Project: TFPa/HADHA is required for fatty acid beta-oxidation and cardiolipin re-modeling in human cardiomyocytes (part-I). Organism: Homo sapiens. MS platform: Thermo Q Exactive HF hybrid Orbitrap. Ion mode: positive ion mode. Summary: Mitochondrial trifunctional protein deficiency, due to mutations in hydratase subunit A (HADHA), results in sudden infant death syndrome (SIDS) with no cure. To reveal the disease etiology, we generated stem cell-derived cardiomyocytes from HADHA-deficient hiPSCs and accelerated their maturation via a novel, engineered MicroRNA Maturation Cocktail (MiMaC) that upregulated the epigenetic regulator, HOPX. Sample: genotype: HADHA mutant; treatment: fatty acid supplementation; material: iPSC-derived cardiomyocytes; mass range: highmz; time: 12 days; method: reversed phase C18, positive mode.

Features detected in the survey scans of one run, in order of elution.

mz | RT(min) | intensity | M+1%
1614.1404 | 4.82 | 5.4e5 | 95
1628.0839 | 4.82 | 4.1e5 | -
1553.1303 | 4.82 | 3.3e5 | -
1574.1504 | 4.83 | 6.5e5 | 67
1511.1485 | 4.83 | 5.3e5 | 64
1485.1373 | 4.83 | 3.8e5 | 80
1618.0982 | 4.83 | 3.8e5 | -
1635.0847 | 4.85 | 5.5e5 | 111
1551.1251 | 4.85 | 5.4e5 | 87
1520.1196 | 4.85 | 2.7e5 | -
1472.0742 | 4.85 | 1.5e5 | -
1514.4028 | 4.85 | 6.4e5 | 76
1955.4002 | 4.85 | 3.7e5 | -
1469.1169 | 4.85 | 3.0e5 | -
1262.8100 | 4.85 | 1.4e5 | -
1930.3969 | 4.86 | 3.8e5 | -
1511.0468 | 4.88 | 5.8e5 | -
1613.1199 | 4.88 | 5.3e5 | -
1948.8798 | 4.88 | 4.7e5 | -
1973.3790 | 4.88 | 3.9e5 | -
1447.0637 | 4.88 | 3.9e5 | -
1463.1521 | 4.89 | 6.7e5 | -
1502.1145 | 4.89 | 5.8e5 | 69
1452.0989 | 4.89 | 4.8e5 | 71
1973.8842 | 4.89 | 4.1e5 | 137
1986.3817 | 4.89 | 3.2e5 | 152
1580.0864 | 4.90 | 4.0e5 | -
1529.1391 | 4.90 | 6.7e5 | -
1512.0887 | 4.90 | 5.5e5 | 85
1461.1297 | 4.90 | 3.9e5 | -
1638.1413 | 4.90 | 3.6e5 | -
1942.8814 | 4.90 | 3.3e5 | -
1986.9035 | 4.91 | 5.0e5 | 158
1950.3862 | 4.91 | 4.5e5 | 75
1585.1385 | 4.91 | 4.2e5 | -
1945.9042 | 4.92 | 4.2e5 | -
1587.0741 | 4.92 | 3.1e5 | -
1947.3921 | 4.92 | 3.1e5 | 101
1628.0944 | 4.93 | 5.0e5 | -
1938.3828 | 4.93 | 4.8e5 | -
1920.4148 | 4.93 | 4.6e5 | -
1931.4088 | 4.93 | 4.6e5 | 98
1936.8860 | 4.93 | 4.4e5 | 136
1922.4056 | 4.93 | 4.2e5 | -
1516.4912 | 4.93 | 4.2e5 | -
1943.4058 | 4.93 | 4.1e5 | -
1931.9065 | 4.93 | 4.1e5 | 104
1961.8806 | 4.93 | 4.1e5 | 125
1924.8786 | 4.93 | 4.0e5 | 145
1956.9094 | 4.93 | 3.9e5 | 121
1934.8908 | 4.93 | 3.8e5 | -
1577.6390 | 4.93 | 3.7e5 | -
1972.9001 | 4.93 | 3.7e5 | -
1917.8906 | 4.93 | 3.4e5 | -
1969.9052 | 4.93 | 3.3e5 | 119
1568.6042 | 4.93 | 3.1e5 | -
1922.8937 | 4.93 | 3.1e5 | -
1678.1064 | 4.93 | 3.1e5 | -
1488.1062 | 4.93 | 1.9e5 | -
1958.4074 | 4.93 | 1.7e5 | 224
1527.6162 | 4.94 | 4.3e5 | -
1564.6237 | 4.95 | 5.3e5 | 74
1961.3850 | 4.95 | 4.7e5 | 108
1913.8906 | 4.95 | 3.7e5 | -
1966.8883 | 4.95 | 3.2e5 | -
1555.6041 | 4.95 | 3.1e5 | -
1552.6336 | 4.96 | 5.5e5 | 150
1539.6202 | 4.96 | 3.1e5 | 87
1939.8930 | 4.96 | 3.0e5 | -
1944.8936 | 4.96 | 3.0e5 | -
1964.8768 | 4.96 | 2.1e5 | -
1468.0741 | 4.96 | 3.9e5 | 89
1238.7820 | 4.96 | 3.3e5 | -
1542.3748 | 4.98 | 6.1e5 | 93
1520.0566 | 4.98 | 5.6e5 | -
1614.1448 | 4.98 | 3.0e5 | -
1556.6057 | 4.98 | 2.8e5 | -
1668.1974 | 4.98 | 2.6e5 | -
1488.0393 | 4.98 | 2.3e5 | 134
1544.6007 | 4.98 | 2.1e5 | -
1566.6331 | 4.98 | 2.0e5 | -
1966.3727 | 4.98 | 1.8e5 | -
1914.8688 | 4.99 | 2.0e5 | 122
1941.3867 | 4.99 | 1.9e5 | 94
1965.3931 | 4.99 | 1.8e5 | -
1978.3839 | 4.99 | 1.8e5 | -
1582.6076 | 4.99 | 1.7e5 | -
1613.1030 | 4.99 | 7.6e4 | -
1569.6097 | 5.00 | 3.6e5 | -
1927.8823 | 5.00 | 3.1e5 | 55
1927.3761 | 5.00 | 2.9e5 | -
1952.3783 | 5.00 | 2.5e5 | 119
1914.3717 | 5.00 | 2.3e5 | 108
1625.1448 | 5.00 | 2.1e5 | -
1591.6413 | 5.00 | 1.7e5 | 50
1547.5779 | 5.00 | 6.2e4 | -
1669.1958 | 5.01 | 2.8e5 | 57
1581.0867 | 5.01 | 2.3e5 | -
1579.6404 | 5.01 | 2.2e5 | -
1557.6089 | 5.01 | 1.9e5 | -
